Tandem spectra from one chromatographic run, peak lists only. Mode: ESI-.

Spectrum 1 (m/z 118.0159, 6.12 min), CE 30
60.975 40
73.030 32
74.025 41
76.970 999
78.959 237
90.010 32
94.981 168
101.006 168
118.016 91

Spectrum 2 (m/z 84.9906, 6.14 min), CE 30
84.991 633
85.004 999
85.029 843

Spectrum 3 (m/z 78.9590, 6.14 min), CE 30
78.959 999

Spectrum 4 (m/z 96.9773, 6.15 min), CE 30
78.959 999

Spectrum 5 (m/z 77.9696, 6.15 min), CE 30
46.721 254
50.031 193
52.702 209
55.007 196
55.259 217
77.970 999

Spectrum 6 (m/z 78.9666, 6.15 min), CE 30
77.970 6
78.959 999

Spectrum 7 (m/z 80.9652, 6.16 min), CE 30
80.001 410
80.917 45
80.965 999
81.046 90

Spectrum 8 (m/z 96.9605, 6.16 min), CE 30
78.959 999

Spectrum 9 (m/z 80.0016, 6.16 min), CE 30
78.959 999
80.002 20

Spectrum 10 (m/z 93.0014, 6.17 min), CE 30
45.925 100
61.903 110
65.014 697
66.010 828
74.991 999

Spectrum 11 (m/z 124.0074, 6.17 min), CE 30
78.959 999
95.962 158

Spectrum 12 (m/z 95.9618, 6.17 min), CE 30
76.970 999
77.970 73
78.959 684
95.962 61

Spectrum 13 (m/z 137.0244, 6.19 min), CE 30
41.998 62
66.010 90
76.970 75
78.959 999
93.021 77
93.034 43
94.981 468
96.969 31
109.942 286
111.937 297
118.951 38
137.026 78

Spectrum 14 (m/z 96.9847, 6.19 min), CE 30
78.959 999

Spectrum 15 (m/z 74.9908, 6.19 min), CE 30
41.531 67
54.901 57
57.993 192
74.994 999

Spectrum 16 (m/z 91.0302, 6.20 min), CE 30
50.004 194
50.025 40
59.014 65
74.991 999
91.030 725

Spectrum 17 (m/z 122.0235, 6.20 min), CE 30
41.999 103
78.959 999

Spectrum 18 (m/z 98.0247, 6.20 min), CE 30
78.959 999

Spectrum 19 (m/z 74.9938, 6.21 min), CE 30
46.109 35
57.993 63
58.006 47
74.994 999

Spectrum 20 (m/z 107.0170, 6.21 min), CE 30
66.010 274
89.006 419
100.983 78
107.017 999

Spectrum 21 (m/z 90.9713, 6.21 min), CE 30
41.005 52
50.004 206
51.023 41
59.014 59
74.991 999
90.971 538

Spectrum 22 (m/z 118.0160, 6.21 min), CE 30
60.975 43
74.025 40
76.970 999
78.959 138
90.010 32
94.981 156
101.006 163
118.016 103

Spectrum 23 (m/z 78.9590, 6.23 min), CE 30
77.970 15
78.959 999
79.018 7
79.030 5

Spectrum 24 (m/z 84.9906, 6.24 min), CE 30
41.999 173
84.991 999

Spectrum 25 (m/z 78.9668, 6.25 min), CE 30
77.970 22
78.919 5
78.959 999
79.018 8

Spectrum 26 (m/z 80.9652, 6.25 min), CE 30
80.002 410
80.917 93
80.965 999
81.046 108

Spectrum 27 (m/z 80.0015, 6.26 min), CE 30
78.959 999
79.030 8
79.957 6
80.002 18

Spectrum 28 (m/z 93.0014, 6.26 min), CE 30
65.014 775
66.010 967
74.991 932
93.002 999

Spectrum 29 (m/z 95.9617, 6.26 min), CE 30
76.970 999
77.970 80
78.959 260

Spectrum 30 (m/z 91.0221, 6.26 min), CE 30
50.004 198
59.014 79
74.991 995
91.022 999

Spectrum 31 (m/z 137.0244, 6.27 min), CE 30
41.998 40
66.010 68
76.970 65
78.959 999
93.021 54
93.035 40
94.981 346
109.942 619
111.938 659
137.025 53

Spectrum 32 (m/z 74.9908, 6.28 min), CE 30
40.023 52
49.312 58
57.993 144
74.994 999

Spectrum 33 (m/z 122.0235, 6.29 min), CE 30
41.999 495
67.017 74
78.959 999
78.967 193
91.860 62
94.030 78
94.980 117
103.022 86
122.024 157

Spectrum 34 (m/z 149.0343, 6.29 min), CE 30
44.196 151
60.191 166
78.959 999

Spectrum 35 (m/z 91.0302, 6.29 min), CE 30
50.004 175
59.014 76
74.991 999
91.030 734

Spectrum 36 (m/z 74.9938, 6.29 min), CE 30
41.999 24
57.993 138
58.006 35
59.967 35
72.993 25
74.994 999

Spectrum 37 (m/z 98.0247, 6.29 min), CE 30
78.959 999
98.025 47

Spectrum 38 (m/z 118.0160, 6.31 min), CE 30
60.975 45
74.025 40
76.970 999
78.959 126
94.981 166
101.006 158
118.016 88

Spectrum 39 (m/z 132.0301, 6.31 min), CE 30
43.019 35
71.014 345
72.993 73
77.015 33
88.040 47
89.025 84
115.004 999
132.031 39

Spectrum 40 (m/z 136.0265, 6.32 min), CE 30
66.010 57
78.959 261
93.021 57
94.981 70
108.031 39
109.942 999
136.027 67

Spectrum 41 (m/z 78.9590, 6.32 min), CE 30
77.970 30
78.919 10
78.959 999
79.018 10
79.030 9

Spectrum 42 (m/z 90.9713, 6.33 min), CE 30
50.004 135
59.014 49
65.015 47
74.991 999
90.971 268

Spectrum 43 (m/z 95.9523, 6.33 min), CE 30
76.970 999
77.970 72
78.959 224

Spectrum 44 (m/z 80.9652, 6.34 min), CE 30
40.019 29
54.932 6
80.965 999

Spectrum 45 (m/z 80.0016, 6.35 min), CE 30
78.919 5
78.959 999
79.007 5
79.018 8
79.030 7
80.002 65

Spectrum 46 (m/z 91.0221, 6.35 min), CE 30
50.004 184
59.014 72
65.015 23
74.991 528
91.022 999

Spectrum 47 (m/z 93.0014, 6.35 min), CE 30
65.015 917
66.010 999
74.991 916

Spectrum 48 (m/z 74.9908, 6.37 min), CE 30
41.204 42
41.998 57
46.319 53
48.877 54
53.323 50
57.994 137
59.836 50
66.374 58
66.491 52
74.994 999

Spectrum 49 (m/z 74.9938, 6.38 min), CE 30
53.595 44
57.993 144
59.445 49
60.524 51
60.951 45
74.994 999

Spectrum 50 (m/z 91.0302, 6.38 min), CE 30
50.004 214
59.014 72
74.991 999
84.902 37
91.030 766

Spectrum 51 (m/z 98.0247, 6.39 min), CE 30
78.959 999
98.025 55

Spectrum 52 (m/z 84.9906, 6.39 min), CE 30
41.999 286
57.035 152
84.991 999

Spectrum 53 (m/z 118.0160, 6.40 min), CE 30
60.975 49
74.025 34
76.970 999
78.959 122
94.981 141
101.006 158
118.015 75

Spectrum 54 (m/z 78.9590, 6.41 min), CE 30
77.970 30
78.919 12
78.959 999
79.018 10
79.030 6

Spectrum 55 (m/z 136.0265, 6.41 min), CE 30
66.010 49
78.959 576
93.020 37
94.981 56
108.032 30
109.942 999
136.027 51

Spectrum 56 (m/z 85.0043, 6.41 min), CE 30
41.596 169
45.891 140
48.533 144
58.134 129
80.284 159
85.004 999

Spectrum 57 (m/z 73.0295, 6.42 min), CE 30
44.998 256
73.030 999

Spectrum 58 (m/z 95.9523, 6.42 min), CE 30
76.970 999
77.970 70
78.959 178

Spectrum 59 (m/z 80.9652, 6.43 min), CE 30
40.019 71
80.965 999

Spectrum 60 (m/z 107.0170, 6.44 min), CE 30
65.015 131
66.010 254
89.006 511
107.017 999

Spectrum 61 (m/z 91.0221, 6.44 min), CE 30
50.004 233
59.014 71
65.014 20
74.991 520
91.022 999

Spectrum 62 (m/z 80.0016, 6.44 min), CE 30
40.019 155
80.002 999

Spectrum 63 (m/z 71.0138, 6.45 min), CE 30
41.003 380
44.281 242
49.704 261
67.579 248
71.014 999

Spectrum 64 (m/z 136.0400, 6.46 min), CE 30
78.959 411
93.021 30
94.981 62
109.942 999

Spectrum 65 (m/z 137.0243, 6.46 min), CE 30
76.970 33
78.959 999
94.981 176
109.942 610
111.938 564

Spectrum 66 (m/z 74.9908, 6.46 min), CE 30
51.239 84
52.129 83
57.993 241
74.994 999

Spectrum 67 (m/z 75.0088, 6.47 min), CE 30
57.993 164
75.009 999

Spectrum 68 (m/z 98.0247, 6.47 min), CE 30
78.959 999
98.025 58

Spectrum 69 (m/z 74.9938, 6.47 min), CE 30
57.993 202
61.733 55
62.402 68
72.993 57
74.994 999

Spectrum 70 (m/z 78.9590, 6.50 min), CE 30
77.970 31
78.919 10
78.959 999
79.030 9

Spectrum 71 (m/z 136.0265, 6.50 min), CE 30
66.010 47
78.959 300
93.021 41
94.980 56
109.942 999
136.027 33

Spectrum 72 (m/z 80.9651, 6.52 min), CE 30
40.019 93
66.075 56
80.965 999

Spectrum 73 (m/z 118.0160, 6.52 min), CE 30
60.975 56
73.030 31
74.025 44
76.970 999
78.959 120
94.981 148
101.006 170
118.016 71

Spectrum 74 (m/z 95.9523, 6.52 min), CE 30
76.970 999
77.970 70
78.959 179

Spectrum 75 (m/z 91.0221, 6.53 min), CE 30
50.004 254
59.014 55
65.015 52
74.991 999
91.022 989

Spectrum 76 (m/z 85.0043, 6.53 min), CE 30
41.999 183
57.035 127
85.004 999

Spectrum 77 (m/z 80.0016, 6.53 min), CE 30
40.019 113
80.002 999

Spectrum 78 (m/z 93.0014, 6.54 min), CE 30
65.014 779
65.999 125
66.010 908
73.012 142
74.991 999

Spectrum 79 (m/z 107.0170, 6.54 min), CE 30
59.996 91
66.010 165
68.977 72
89.006 472
107.017 999

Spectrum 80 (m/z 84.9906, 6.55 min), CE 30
41.999 186
49.896 138
84.991 999

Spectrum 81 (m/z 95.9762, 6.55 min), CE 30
76.970 999
77.970 107
78.959 281

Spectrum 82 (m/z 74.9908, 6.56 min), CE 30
47.410 79
57.993 243
59.967 83
67.324 63
74.994 999

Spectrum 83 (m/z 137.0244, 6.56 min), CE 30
66.010 69
76.970 44
78.959 999
93.021 40
94.981 336
109.942 953
110.946 31
111.938 904
137.025 39

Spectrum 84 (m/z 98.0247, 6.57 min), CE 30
78.959 999
98.025 62

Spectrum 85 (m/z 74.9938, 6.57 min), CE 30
46.613 76
56.977 77
57.993 321
74.994 999

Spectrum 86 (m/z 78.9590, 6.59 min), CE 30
77.970 39
78.919 13
78.959 999
79.018 14
79.030 10

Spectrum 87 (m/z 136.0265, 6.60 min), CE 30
66.010 56
78.959 230
93.021 58
94.980 63
108.031 30
109.942 999
136.026 46

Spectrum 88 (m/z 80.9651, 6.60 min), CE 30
40.019 55
80.965 999

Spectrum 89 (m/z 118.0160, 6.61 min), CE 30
60.975 53
73.029 35
76.970 999
78.959 99
94.981 150
101.006 155
118.016 77

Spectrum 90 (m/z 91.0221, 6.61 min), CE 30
50.004 132
59.014 72
64.923 39
74.991 966
91.022 999

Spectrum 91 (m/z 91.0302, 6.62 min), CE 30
48.911 37
50.004 198
53.011 42
59.014 87
74.991 999
91.030 743

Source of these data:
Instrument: Thermo Orbitrap Exploris 120
This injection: run type: pooled QC; chromatography: HILIC; ACQUITY UPLC BEH Amide (150 x 2.1 mm, 1.7 μm); material: Tumor cells
Dataset: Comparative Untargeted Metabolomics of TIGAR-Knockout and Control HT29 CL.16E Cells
